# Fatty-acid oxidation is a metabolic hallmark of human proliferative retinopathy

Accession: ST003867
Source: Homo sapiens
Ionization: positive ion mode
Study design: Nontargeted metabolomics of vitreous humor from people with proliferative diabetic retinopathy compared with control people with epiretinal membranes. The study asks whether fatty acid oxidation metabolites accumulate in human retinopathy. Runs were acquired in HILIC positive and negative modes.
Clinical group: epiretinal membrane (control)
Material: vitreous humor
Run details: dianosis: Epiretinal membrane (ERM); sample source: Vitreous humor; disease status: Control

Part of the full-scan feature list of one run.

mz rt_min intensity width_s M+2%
214.084 7.50 9.3e4 7 -
102.128 7.51 3.1e5 7 -
127.140 7.51 2.4e5 2 -
501.988 7.52 3.5e5 4 -
230.038 7.52 2.8e5 5 -
434.000 7.52 2.6e5 5 -
81.134 7.52 2.1e5 2 -
366.013 7.52 1.2e5 5 -
286.201 7.52 7.8e4 4 -
773.937 7.52 6.4e4 4 -
508.160 7.52 5.1e4 3 -
301.111 7.53 2.6e5 4 -
445.136 7.53 2.0e5 4 -
569.975 7.53 1.4e5 5 -
437.086 7.53 1.1e5 4 -
505.074 7.53 1.0e5 4 -
573.061 7.53 1.0e5 3 -
637.963 7.53 8.9e4 5 -
705.950 7.53 7.4e4 4 -
145.108 7.53 6.3e4 8 -
304.155 7.53 6.1e4 50 -
440.172 7.53 5.5e4 4 -
309.161 7.53 4.4e5 4 -
448.222 7.53 1.9e5 3 -
581.111 7.53 1.8e5 3 -
88.112 7.53 1.4e5 5 -
374.063 7.53 1.1e5 5 -
524.260 7.53 9.2e4 3 -
516.210 7.53 9.2e4 3 -
584.197 7.53 9.0e4 3 -
592.247 7.53 7.1e4 3 -
652.185 7.53 6.9e4 3 -
305.069 7.53 6.7e4 5 -
660.235 7.53 5.5e4 2 -
385.199 7.54 7.7e5 4 -
510.038 7.54 2.6e5 5 -
238.088 7.54 2.4e5 5 -
317.212 7.54 2.3e5 3 -
125.130 7.54 2.1e5 4 -
442.050 7.54 2.1e5 5 -
513.124 7.54 1.9e5 4 -
79.125 7.54 1.6e5 4 -
456.273 7.54 1.4e5 3 -
169.094 7.54 1.4e5 5 -
578.025 7.54 1.4e5 4 -
228.196 7.54 9.6e4 15 -
521.174 7.54 8.1e4 4 -
589.161 7.54 7.8e4 3 -
714.000 7.54 6.9e4 4 -
646.013 7.54 6.5e4 5 -
649.099 7.54 6.1e4 3 -
464.323 7.54 5.4e4 2 -
342.051 7.54 4.8e4 6 -
376.142 7.54 4.7e4 3 -
151.084 7.54 4.6e4 4 -
453.186 7.55 1.0e5 3 -
202.180 7.55 7.8e4 5 -
781.987 7.55 6.9e4 4 -
102.128 7.56 8.1e5 5 -
144.982 7.56 7.0e5 4 -
141.959 7.56 1.7e5 14 -
340.260 7.56 9.4e4 4 -
214.085 7.56 9.0e4 15 -
313.999 7.56 7.2e4 6 -
289.212 7.56 4.7e4 4 -
182.985 7.57 2.0e5 14 -
322.049 7.57 7.9e4 5 -
162.076 7.57 6.0e4 32 -
178.024 7.58 9.5e4 6 -
594.837 7.58 8.6e4 4 -
662.824 7.58 6.2e4 3 -
192.061 7.58 5.9e4 4 -
504.867 7.58 4.7e4 4 -
166.117 7.59 1.5e5 16 -
203.053 7.59 1.4e5 4 -
186.074 7.59 1.2e5 5 -
458.862 7.59 1.1e5 5 -
526.849 7.59 1.1e5 4 -
148.097 7.59 1.1e5 5 -
226.069 7.59 9.4e4 3 -
148.087 7.59 9.2e4 15 -
242.926 7.59 8.2e4 12 -
436.880 7.59 7.2e4 4 -
184.986 7.59 6.5e4 7 -
136.048 7.59 6.1e4 4 -
344.228 7.59 5.9e4 14 -
365.106 7.59 5.9e4 9 -
254.899 7.60 3.6e5 5 -
322.887 7.60 3.3e5 5 -
250.178 7.60 2.3e5 13 -
300.905 7.60 1.4e5 5 -
390.874 7.60 1.3e5 5 -
202.069 7.60 9.0e4 3 -
194.115 7.60 6.5e4 7 -
578.821 7.60 5.4e4 3 -
232.917 7.60 4.6e5 4 -
129.052 7.60 2.1e5 5 -
510.834 7.60 7.7e4 4 -
114.091 7.61 7.0e5 14 -
166.086 7.61 5.4e5 5 -
